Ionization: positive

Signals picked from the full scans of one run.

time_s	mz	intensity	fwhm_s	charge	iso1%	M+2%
655	331.146	3.3e1	4	-	-	-
656	351.155	3.3e1	6	-	-	-
656	101.071	9.1e0	7	-	-	-
657	143.962	2.8e1	10	-	-	-
657	159.971	1.1e1	11	-	-	-
657	154.997	3.1e1	4	-	-	-
658	102.095	1.1e1	4	-	-	-
659	578.278	1.2e1	6	-	-	-
659	1016.549	1.2e1	6	-	-	-
659	100.014	1.0e1	4	-	-	-
660	141.002	1.9e1	8	-	-	-
661	201.009	1.7e1	2	-	-	-
662	128.954	3.1e1	10	-	-	-
662	732.315	1.7e1	5	-	-	-
663	110.021	3.6e1	43	-	-	-
663	696.423	2.2e1	9	-	-	-
663	144.988	1.1e1	5	-	-	-
664	113.020	1.6e1	13	-	-	-
664	111.524	2.9e1	3	-	-	-
665	113.016	1.6e1	15	-	-	-
665	102.095	1.1e1	5	-	-	-
665	201.008	1.3e1	5	-	-	-
666	112.519	1.7e1	9	-	-	-
667	184.987	2.3e1	7	-	-	-
667	469.127	1.5e1	5	-	-	-
667	282.093	1.0e1	4	-	-	-
667	102.091	1.3e1	3	-	-	-
667	101.067	1.1e1	4	-	-	-
668	559.185	3.4e1	11	-	-	-
668	1009.519	3.0e1	6	-	-	-
668	563.183	1.4e1	5	-	-	-
668	100.014	1.4e1	7	-	-	-
668	117.965	1.1e1	3	-	-	-
668	702.361	9.1e0	2	-	-	-
668	527.245	5.9e1	4	1	26	-
668	469.246	4.9e1	7	-	-	-
669	1063.438	1.0e1	5	-	-	-
669	558.174	5.2e1	9	-	-	-
669	145.960	9.9e0	2	-	-	-
670	139.991	2.7e1	4	-	-	-
670	182.981	2.1e1	6	-	-	-
670	291.205	1.7e1	7	-	-	-
670	307.196	1.3e1	5	-	-	-
670	982.555	5.2e1	4	1	55	-
670	410.200	1.6e1	3	-	-	-
670	281.097	1.0e1	5	-	-	-
671	534.210	1.9e1	4	-	-	-
671	533.221	1.6e1	3	-	-	-
671	481.319	1.9e1	4	-	-	-
672	561.183	2.4e1	5	-	-	-
672	528.258	1.3e1	6	-	-	-
672	469.239	3.6e1	3	1	31	-
672	997.631	2.2e1	4	-	-	-
672	140.996	1.4e1	4	-	-	-
672	287.134	1.2e1	3	-	-	-
673	542.322	3.5e1	7	1	40	-
673	521.992	1.4e1	3	-	-	-
673	288.635	3.2e1	5	-	-	-
673	186.967	3.0e1	13	-	-	-
673	102.094	1.4e1	10	-	-	-
673	145.950	1.3e1	3	-	-	-
673	469.128	9.7e0	3	-	-	-
674	542.332	3.9e1	4	-	-	-
674	240.107	3.2e1	6	-	-	-
674	526.270	1.4e1	5	-	-	-
674	184.077	1.3e1	3	-	-	-
674	470.153	1.1e1	5	-	-	-
675	184.987	2.1e1	4	-	-	-
675	502.326	1.7e1	4	-	-	-
675	500.276	1.0e1	4	-	-	-
675	558.181	2.2e1	4	-	-	-
676	602.262	1.1e1	3	-	-	-
676	469.233	3.1e1	4	-	-	-
676	128.955	2.7e1	6	-	-	-
677	287.640	2.8e1	5	-	-	-
677	539.286	1.1e1	3	-	-	-
677	201.014	1.7e1	6	-	-	-
678	560.384	4.5e1	6	-	-	-
678	535.217	1.5e1	14	-	-	-
678	440.290	1.1e1	3	-	-	-
678	532.344	4.6e1	5	-	-	-
678	596.322	4.5e1	6	-	-	-
678	546.367	4.5e1	6	-	-	-
678	115.968	2.4e1	19	-	-	-
678	241.888	1.8e1	6	-	-	-
679	158.011	1.5e1	4	-	-	-
679	532.355	4.8e1	7	1	43	-
679	596.310	3.8e1	5	-	-	-
679	568.242	2.8e1	6	-	-	-
680	639.212	1.2e1	5	-	-	-
680	581.288	3.6e1	7	-	-	-
680	184.992	2.4e1	4	-	-	-
681	525.276	1.1e1	3	-	-	-
681	575.219	1.4e1	6	-	-	-
682	696.428	1.9e1	4	-	-	-
683	154.998	1.9e1	4	-	-	-
683	100.014	1.2e1	5	-	-	-
683	128.955	2.3e1	4	-	-	-
683	511.292	1.0e1	2	-	-	-
683	544.271	1.0e1	5	-	-	-
684	482.331	3.3e1	9	-	-	-
684	596.327	2.2e1	5	-	-	-
684	580.300	4.6e1	4	-	-	-
684	139.990	2.8e1	4	-	-	-
685	158.968	4.3e1	4	-	-	-
685	111.984	1.0e1	6	-	-	-
685	145.964	9.9e0	5	-	-	-
685	460.286	3.2e1	5	-	-	-
685	275.206	2.6e1	4	-	-	-
685	461.295	1.2e1	3	-	-	-
686	186.968	3.3e1	5	-	-	-
686	241.887	1.5e1	5	-	-	-
686	561.277	2.9e1	3	-	-	-
686	165.992	1.0e1	9	-	-	-
687	128.954	1.2e1	4	-	-	-
688	154.997	2.2e1	5	-	-	-
688	529.259	3.2e1	7	-	-	-
688	527.242	2.3e1	6	-	-	-
688	287.132	1.5e1	7	-	-	-
688	633.191	1.4e1	4	-	-	-
688	288.144	9.1e0	3	-	-	-
689	452.247	5.4e1	4	-	-	-
689	1024.613	1.4e1	4	-	-	-
690	452.253	5.4e1	5	-	-	-
690	287.633	2.9e1	6	-	-	-
690	288.633	2.2e1	7	-	-	-
690	558.178	1.9e1	3	-	-	-
690	259.217	1.2e1	4	-	-	-
690	505.263	3.2e1	7	-	-	-
691	113.967	4.5e1	20	-	-	-
691	619.263	2.5e1	6	-	-	-
691	287.638	2.4e1	6	-	-	-
691	563.207	1.9e1	5	-	-	-
691	1011.534	1.6e1	5	-	-	-
691	561.202	3.9e1	5	-	-	-
691	563.188	2.7e1	9	-	-	-
691	140.997	1.8e1	15	-	-	-
691	1014.559	1.4e1	4	-	-	-
691	472.263	1.3e1	5	-	-	-
692	412.214	2.8e1	7	-	-	-
692	115.967	2.7e1	12	-	-	-
692	522.885	1.5e1	5	-	-	-
692	570.238	1.2e1	6	-	-	-
692	541.752	1.0e1	5	-	-	-
692	240.110	1.2e1	3	-	-	-
693	508.286	3.1e1	6	-	-	-
693	130.975	2.2e1	4	-	-	-
693	300.980	1.0e1	7	-	-	-
693	261.225	5.6e1	7	-	-	-
693	547.358	2.3e1	4	-	-	-
693	571.225	1.7e1	6	-	-	-
693	169.984	9.3e0	4	-	-	-
694	546.368	4.9e1	6	-	-	-
694	405.270	1.8e1	3	-	-	-
694	544.287	1.4e1	3	-	-	-
695	538.303	4.3e1	5	-	-	-
695	515.325	1.8e1	4	-	-	-
695	286.123	1.3e1	6	-	-	-
695	634.212	1.3e1	6	-	-	-
696	182.982	2.7e1	3	-	-	-
696	158.967	4.2e1	8	1	20	-
697	139.993	3.7e1	11	-	-	-
697	130.970	2.3e1	6	-	-	-
697	287.632	1.8e1	3	-	-	-
697	111.985	1.5e1	8	-	-	-
698	546.356	3.1e1	4	-	-	-
698	155.009	2.0e1	5	-	-	-
698	241.890	1.9e1	9	-	-	-
698	452.249	1.9e1	4	-	-	-
698	112.519	1.8e1	26	-	-	-
699	158.005	1.8e1	12	-	-	-
700	128.955	2.8e1	19	-	-	-
701	651.235	2.7e1	5	-	-	-
701	633.198	1.2e1	5	-	-	-
702	650.231	2.5e1	3	-	-	-
702	619.298	3.4e1	4	-	-	-
703	184.990	3.1e1	3	-	-	-
703	653.235	2.5e1	7	-	-	-
703	112.516	2.1e1	4	-	-	-
703	224.000	1.1e1	7	-	-	-
704	155.002	2.1e1	5	-	-	-
704	113.967	4.9e1	45	-	-	-
704	110.020	3.6e1	52	-	-	-
704	335.160	1.7e1	5	-	-	-
705	353.164	1.3e1	5	-	-	-
706	113.016	1.8e1	15	-	-	-
706	158.966	4.9e1	7	-	-	-
707	112.521	2.1e1	5	-	-	-
708	141.000	2.0e1	3	-	-	-
709	159.968	1.3e1	4	-	-	-
709	125.966	1.3e1	5	-	-	-
710	130.973	1.9e1	14	-	-	-
710	143.964	3.3e1	29	-	-	-
710	542.426	1.2e1	6	-	-	-
711	184.989	3.1e1	7	-	-	-
711	158.007	1.2e1	5	-	-	-
712	158.966	4.5e1	5	-	-	-
712	115.968	2.8e1	7	-	-	-
712	142.994	1.5e1	6	-	-	-
713	130.969	1.9e1	5	-	-	-
713	117.963	1.0e1	5	-	-	-
713	469.146	1.1e1	5	-	-	-
714	410.346	1.3e1	6	-	-	-
714	507.286	3.1e1	5	1	38	-
714	454.373	1.8e1	5	-	-	-
714	169.980	1.3e1	5	-	-	-
715	415.235	3.3e1	10	-	-	-
715	616.469	2.7e1	8	-	-	-
715	471.254	2.4e1	5	-	-	-
715	434.241	3.0e1	5	-	-	-
715	465.277	1.0e1	3	-	-	-
716	261.231	3.1e1	3	-	-	-
716	165.991	1.6e1	6	-	-	-
716	309.213	1.2e1	6	-	-	-
716	112.518	2.2e1	6	-	-	-
716	101.070	1.0e1	4	-	-	-
717	533.372	3.6e1	8	-	-	-
717	140.996	1.9e1	10	-	-	-
717	201.013	1.6e1	3	-	-	-
717	555.416	1.5e1	7	-	-	-
717	438.373	1.2e1	3	-	-	-
718	241.889	2.4e1	8	-	-	-
718	572.449	5.2e1	8	-	-	-
719	467.366	5.3e1	7	-	-	-
719	529.422	3.6e1	5	-	-	-
719	512.410	3.0e1	9	1	43	-
720	498.412	6.0e1	6	-	-	-
720	139.990	4.4e1	26	-	-	-
720	184.992	2.7e1	10	-	-	-
720	277.223	1.6e1	6	-	-	-
720	486.156	1.4e1	4	-	-	-
720	100.510	4.6e1	37	-	-	-
720	490.355	2.8e1	9	-	-	-
720	322.300	2.6e1	9	-	-	-
720	111.982	1.4e1	10	-	-	-
721	434.241	2.5e1	5	-	-	-
721	573.438	1.5e1	4	-	-	-
721	151.095	9.7e0	4	-	-	-
722	115.969	2.5e1	27	-	-	-
722	352.313	5.0e1	6	-	-	-
722	393.335	2.2e1	5	-	-	-
722	112.521	2.0e1	7	-	-	-
722	489.148	1.4e1	4	-	-	-
723	381.343	3.9e1	7	-	-	-
723	159.974	1.0e1	2	-	-	-
724	165.992	1.6e1	5	-	-	-
724	100.013	1.5e1	10	-	-	-
725	394.356	3.0e1	4	-	-	-
725	438.379	2.4e1	4	-	-	-
725	460.329	1.0e1	4	-	-	-
726	113.017	2.5e1	32	1	16	-
726	437.350	2.4e1	5	-	-	-
727	352.306	2.6e1	5	-	-	-
727	186.996	1.4e1	4	-	-	-
727	128.957	2.0e1	8	-	-	-
727	278.188	1.5e1	4	-	-	-
728	415.314	5.7e1	7	-	-	-
728	349.302	4.9e1	16	-	-	-
728	158.967	3.6e1	32	-	-	-
728	139.993	3.3e1	4	-	-	-
728	298.147	1.2e1	7	-	-	-
729	394.349	2.9e1	9	-	-	-
729	595.269	1.7e1	6	-	-	-
729	371.286	5.6e1	11	-	-	-
729	112.521	1.4e1	6	-	-	-
729	138.985	1.1e1	8	-	-	-
730	480.312	5.9e1	4	-	-	-
730	393.332	3.2e1	7	-	-	-
730	117.966	1.5e1	3	-	-	-
730	480.319	5.0e1	7	-	-	-
730	305.271	2.1e1	5	-	-	-
730	296.152	1.9e1	6	-	-	-
730	101.012	1.2e1	4	-	-	-
730	158.008	9.3e0	3	-	-	-
731	165.987	1.0e1	6	-	-	-
731	410.360	3.0e1	4	-	-	-
731	598.300	2.2e1	3	-	-	-
731	241.891	2.0e1	8	-	-	-
731	513.306	1.5e1	4	-	-	-
732	143.963	4.4e1	11	-	-	-
732	427.314	1.0e1	4	-	-	-
732	597.309	3.4e1	5	-	-	-
733	371.281	4.2e1	3	-	-	-
733	182.975	3.0e1	3	-	-	-
733	100.015	1.3e1	10	-	-	-
733	433.239	3.1e1	8	-	-	-
733	240.105	2.7e1	5	-	-	-
734	349.296	4.2e1	7	-	-	-
734	128.953	1.7e1	11	-	-	-
734	201.019	1.0e1	4	-	-	-
735	414.330	1.1e1	3	-	-	-
735	296.147	1.0e1	3	-	-	-
735	112.519	2.3e1	13	-	-	-
736	139.993	3.7e1	6	-	-	-
736	449.292	1.1e1	5	-	-	-
736	412.226	1.1e1	6	-	-	-
736	158.963	3.2e1	7	-	-	-
736	580.303	1.3e1	3	-	-	-
737	366.329	1.2e1	4	-	-	-
737	100.011	1.0e1	5	-	-	-
738	243.894	1.7e1	3	-	-	-
738	165.991	1.6e1	9	-	-	-
738	117.962	1.1e1	5	-	-	-
738	144.981	1.0e1	7	-	-	-
738	142.966	1.0e1	3	-	-	-
739	101.508	1.3e1	7	-	-	-
740	556.456	1.7e1	6	-	-	-
740	153.964	1.1e1	7	-	-	-
741	140.997	1.9e1	7	-	-	-
741	125.973	1.2e1	3	-	-	-
742	223.999	1.6e1	4	-	-	-
742	393.336	1.2e1	4	-	-	-
742	158.007	1.5e1	17	-	-	-
743	139.995	4.3e1	5	-	-	-
743	184.990	3.9e1	18	-	-	-
743	100.012	1.6e1	8	-	-	-
743	101.511	1.1e1	5	-	-	-
744	241.892	1.9e1	5	-	-	-
745	128.954	1.6e1	10	-	-	-
746	335.265	5.9e1	6	-	-	-
746	112.521	2.1e1	7	-	-	-
747	480.321	5.2e1	2	1	31	-
747	113.967	3.9e1	36	-	-	-
747	142.988	1.8e1	9	-	-	-
747	380.350	1.0e1	4	-	-	-
747	556.447	2.4e1	4	-	-	-
747	111.983	1.0e1	8	-	-	-
748	149.024	1.2e1	5	-	-	-
749	539.419	1.0e1	5	-	-	-
749	102.095	9.7e0	4	-	-	-
750	335.265	4.2e1	6	-	-	-
750	100.016	1.4e1	2	-	-	-
750	137.973	1.4e1	4	-	-	-
751	112.518	2.2e1	9	-	-	-
751	101.013	1.0e1	5	-	-	-
752	155.006	1.5e1	6	-	-	-
753	149.027	4.1e1	8	-	-	-
754	115.967	2.7e1	6	-	-	-
754	145.959	1.7e1	3	-	-	-
754	117.964	1.6e1	9	-	-	-
754	130.969	1.4e1	12	-	-	-
755	139.990	5.1e1	28	-	-	-
755	241.891	2.5e1	6	-	-	-
755	513.411	1.7e1	4	-	-	-
755	526.439	1.0e1	3	-	-	-
755	143.964	4.1e1	22	-	-	-
756	141.962	5.8e1	4	-	-	-
756	512.419	4.9e1	9	-	-	-
756	117.959	1.3e1	8	-	-	-
756	407.341	1.1e1	3	-	-	-
756	258.888	1.0e1	5	-	-	-
757	468.399	5.7e1	14	-	-	-
757	556.454	1.8e1	4	-	-	-
757	145.966	1.8e1	4	-	-	-
758	158.968	3.5e1	8	-	-	-
758	243.895	1.9e1	5	-	-	-
758	154.967	1.7e1	5	-	-	-
759	115.965	2.5e1	6	-	-	-
760	473.353	4.3e1	13	-	-	-
760	149.029	2.3e1	4	-	-	-
760	201.014	9.1e0	4	-	-	-
760	115.968	2.7e1	12	-	-	-
760	141.000	2.5e1	10	-	-	-
761	546.327	1.9e1	6	-	-	-
761	335.262	1.2e1	4	-	-	-
762	474.367	1.5e1	4	-	-	-
762	137.972	1.3e1	6	-	-	-
763	469.398	2.0e1	8	-	-	-
763	142.995	1.4e1	3	-	-	-
763	581.321	1.1e1	9	-	-	-
763	385.306	2.1e1	2	-	-	-
763	130.968	1.4e1	4	-	-	-
764	154.974	2.0e1	8	-	-	-
765	424.371	3.6e1	8	-	-	-
765	407.349	3.8e1	12	-	-	-
765	101.071	2.0e1	4	-	-	-
765	451.378	2.0e1	4	-	-	-
766	140.956	1.6e1	13	-	-	-
766	556.445	1.2e1	4	-	-	-
767	158.966	3.5e1	7	-	-	-
768	424.373	2.8e1	6	-	-	-
768	223.995	2.0e1	7	-	-	-
768	117.964	1.5e1	7	-	-	-
768	102.127	1.0e1	2	-	-	-
769	165.994	1.7e1	7	-	-	-
769	100.014	1.7e1	15	-	-	-
769	245.892	1.0e1	3	-	-	-
769	184.990	4.2e1	2	-	-	-
769	385.295	3.6e1	6	-	-	-
770	110.021	3.7e1	37	-	-	-
770	474.369	1.1e1	3	-	-	-
771	385.301	5.3e1	11	-	-	-
771	241.891	2.2e1	5	-	-	-
771	101.073	1.4e1	4	-	-	-
771	140.962	1.3e1	5	-	-	-
771	140.996	2.9e1	5	-	-	-
772	115.968	2.7e1	8	-	-	-
772	394.358	2.5e1	5	-	-	-
772	137.966	1.4e1	6	-	-	-
772	111.981	9.3e0	5	-	-	-
